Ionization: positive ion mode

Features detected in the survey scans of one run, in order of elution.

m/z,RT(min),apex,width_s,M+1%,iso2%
229.142,7.94,5.8e3,5,-,-
220.023,7.94,3.4e3,7,-,-
604.444,7.94,2.7e3,7,-,-
166.107,7.95,5.1e3,27,-,-
473.364,7.95,2.9e3,20,-,-
428.335,7.96,1.0e4,21,-,-
516.387,7.96,5.5e3,20,-,-
384.309,7.96,3.7e3,21,-,-
534.391,7.96,2.6e3,73,-,-
622.444,7.96,2.7e3,72,-,-
118.122,7.97,1.2e4,20,-,-
472.364,7.97,8.6e3,21,-,-
604.436,7.97,2.9e3,2,-,-
145.954,7.98,4.2e3,27,-,-
893.557,7.98,3.2e3,20,47,-
494.360,7.98,7.0e3,2,27,-
560.417,7.98,4.0e3,7,49,-
177.113,7.98,2.6e3,54,-,-
142.988,7.99,6.2e3,26,-,-
437.188,7.99,4.2e3,4,-,-
774.541,7.99,3.2e3,2,-,-
248.059,7.99,2.6e3,4,-,-
863.508,8.00,3.6e3,33,-,-
312.327,8.01,8.3e3,3,-,-
393.212,8.01,7.4e3,2,-,-
310.311,8.01,6.8e3,1,-,-
100.112,8.01,2.9e3,19,-,-
489.361,8.01,8.5e3,82,-,-
333.277,8.01,6.5e3,3,-,-
389.197,8.01,5.2e3,3,-,-
728.562,8.01,3.0e3,22,-,-
718.573,8.01,2.5e3,16,-,-
813.682,8.02,1.1e4,52,-,-
744.580,8.02,9.7e3,34,-,-
746.597,8.02,7.9e3,33,37,-
377.243,8.02,4.6e3,3,-,-
520.376,8.02,3.2e3,4,33,-
69.994,8.02,2.9e3,10,-,-
729.585,8.02,2.7e3,45,-,-
111.020,8.02,5.1e3,31,-,-
166.105,8.02,5.1e3,14,-,-
360.323,8.02,3.1e3,6,-,-
190.107,8.02,3.1e3,14,-,-
167.986,8.02,3.0e3,5,-,-
422.301,8.03,7.4e3,5,20,13
591.379,8.03,3.0e3,3,-,-
321.313,8.03,2.7e3,6,-,-
676.546,8.03,8.5e3,11,-,-
814.686,8.04,4.8e3,25,-,-
560.411,8.04,4.3e3,20,-,-
437.194,8.04,4.1e3,3,-,-
604.436,8.04,2.6e3,4,-,-
460.270,8.05,3.7e3,23,44,-
280.095,8.06,4.1e3,4,-,-
282.281,8.07,2.6e3,5,-,-
184.073,8.07,9.4e3,71,-,-
772.614,8.07,3.1e3,52,39,-
744.589,8.08,9.0e3,3,46,-
812.608,8.08,8.9e3,47,-,-
199.188,8.08,7.9e3,90,-,-
867.540,8.08,6.9e3,31,43,-
466.533,8.08,3.7e3,3,38,-
837.493,8.08,2.9e3,32,-,-
865.518,8.09,3.3e3,35,56,-
669.416,8.09,9.5e3,16,36,-
713.446,8.09,4.6e3,25,36,-
774.542,8.09,3.7e3,8,-,-
750.540,8.10,4.7e3,44,-,-
893.556,8.10,3.8e3,17,-,-
118.065,8.10,7.7e3,5,-,-
437.196,8.10,3.8e3,20,-,-
889.526,8.10,3.8e3,50,56,-
747.607,8.11,3.1e3,9,-,-
400.304,8.11,4.3e3,99,26,-
702.547,8.11,4.3e3,7,-,-
824.553,8.11,3.2e3,30,-,-
748.525,8.12,7.3e3,23,-,-
147.931,8.12,5.4e3,23,-,-
362.237,8.12,2.9e3,3,-,-
785.584,8.12,1.2e4,47,-,-
445.330,8.12,3.6e3,3,-,-
494.317,8.14,8.5e3,42,-,-
794.595,8.14,7.1e3,37,-,-
850.552,8.14,1.1e4,7,42,17
798.539,8.14,7.3e3,27,-,-
339.183,8.14,6.9e3,4,-,-
816.584,8.14,6.8e3,8,37,-
792.583,8.14,6.6e3,9,-,-
848.542,8.14,6.4e3,8,36,-
820.519,8.14,6.2e3,18,40,-
790.555,8.14,5.5e3,31,32,-
846.524,8.14,4.7e3,8,31,-
749.523,8.14,3.3e3,9,-,-
700.488,8.14,3.0e3,7,-,-
795.508,8.14,2.8e3,21,-,-
822.530,8.14,2.6e3,21,39,-
793.560,8.14,2.5e3,4,-,-
835.663,8.15,1.3e4,24,46,-
723.538,8.15,1.2e4,6,-,-
380.208,8.15,1.1e4,4,24,38
724.524,8.15,8.5e3,14,-,-
265.253,8.15,7.8e3,4,-,-
782.851,8.15,7.2e3,3,-,-
301.076,8.15,6.2e3,44,18,-
741.532,8.15,5.6e3,37,74,-
666.477,8.15,4.7e3,41,41,-
876.572,8.15,4.7e3,7,39,56
770.500,8.15,4.6e3,10,58,-
702.556,8.15,4.5e3,7,-,-
872.535,8.15,4.4e3,7,37,-
740.528,8.15,3.4e3,37,-,-
818.597,8.15,3.3e3,8,-,-
751.553,8.15,2.6e3,3,-,-
450.291,8.15,7.2e3,81,20,-
796.518,8.15,6.2e3,26,45,-
158.154,8.15,3.0e3,95,-,-
701.557,8.17,7.1e3,13,-,-
792.568,8.19,3.6e3,2,-,-
681.579,8.20,5.3e3,3,48,-
220.023,8.20,4.2e3,13,-,-
166.108,8.20,4.4e3,2,-,-
362.237,8.20,2.7e3,30,-,-
850.558,8.21,4.3e3,7,-,-
399.257,8.21,3.2e3,2,-,-
293.285,8.21,9.6e3,3,-,-
651.566,8.21,6.3e3,3,40,-
236.073,8.22,5.0e3,11,15,-
248.055,8.22,3.5e3,43,-,-
275.274,8.22,3.0e3,4,-,-
747.596,8.22,2.9e3,3,-,-
383.204,8.22,8.4e3,23,-,-
770.609,8.22,3.2e3,4,-,-
774.613,8.22,3.2e3,14,-,-
451.316,8.23,1.2e4,3,21,-
724.520,8.23,4.8e3,13,-,-
702.547,8.23,3.1e3,9,-,-
846.535,8.23,2.9e3,16,-,-
280.098,8.23,4.0e3,9,-,-
421.234,8.24,2.7e3,28,-,-
719.628,8.24,1.2e4,3,41,16
354.285,8.24,6.9e3,54,-,-
218.151,8.24,2.7e3,6,-,-
512.504,8.25,2.6e3,5,38,-
399.249,8.25,3.3e3,31,-,-
171.149,8.25,2.5e3,48,-,-
460.273,8.27,2.9e3,5,47,-
796.624,8.27,2.5e3,3,-,-
230.141,8.28,3.2e3,6,-,-
747.606,8.28,2.7e3,8,-,-
494.565,8.28,9.5e3,3,33,-
166.107,8.29,6.5e3,15,-,-
319.299,8.29,8.6e3,3,21,-
425.214,8.30,5.4e3,62,-,-
568.429,8.30,6.7e3,3,41,-
218.148,8.30,2.6e3,3,-,-
428.335,8.31,8.6e3,24,-,-
247.167,8.31,4.9e3,52,15,-
460.269,8.31,2.6e3,7,-,-
359.241,8.32,5.7e3,87,-,-
190.107,8.33,2.7e3,13,-,-
357.137,8.33,7.2e3,88,-,-
445.337,8.33,4.5e3,24,-,-
163.098,8.33,3.4e3,173,-,-
850.550,8.33,3.1e3,17,-,-
516.390,8.34,5.1e3,17,-,-
384.310,8.34,3.1e3,25,-,-
568.566,8.34,3.1e3,4,35,-
610.576,8.35,3.9e3,4,43,-
230.141,8.36,3.1e3,11,-,-
746.600,8.36,5.3e3,19,-,-
560.416,8.36,3.6e3,4,-,-
831.568,8.37,1.5e4,33,-,-
220.023,8.37,4.8e3,11,-,-
312.091,8.37,3.9e3,5,23,22
718.538,8.37,3.0e3,3,-,-
164.118,8.37,2.6e3,11,-,-
341.303,8.37,2.8e3,4,-,-
633.150,8.39,5.5e3,2,53,40
189.114,8.39,3.8e3,164,-,-
718.545,8.40,2.7e3,6,-,-
744.558,8.41,5.6e3,15,-,-
406.268,8.42,5.4e3,7,-,-
220.026,8.42,4.7e3,2,-,-
218.151,8.42,2.6e3,5,-,-
299.140,8.42,8.4e3,3,19,-
585.269,8.43,3.6e3,3,33,-
584.261,8.43,3.2e3,3,-,-
607.253,8.43,2.8e3,3,33,-
820.613,8.43,4.0e3,3,-,-
776.586,8.45,7.8e3,3,28,-
190.107,8.45,2.7e3,5,-,-
710.511,8.46,2.8e3,11,-,-
685.434,8.46,1.0e4,11,40,-
737.515,8.47,5.4e3,5,39,-
721.646,8.47,3.5e3,5,46,-
607.387,8.47,3.4e3,8,-,-
560.416,8.47,2.9e3,15,-,-
567.376,8.47,6.0e3,3,26,10
324.327,8.48,4.1e3,4,23,-
709.509,8.49,1.2e4,11,-,-
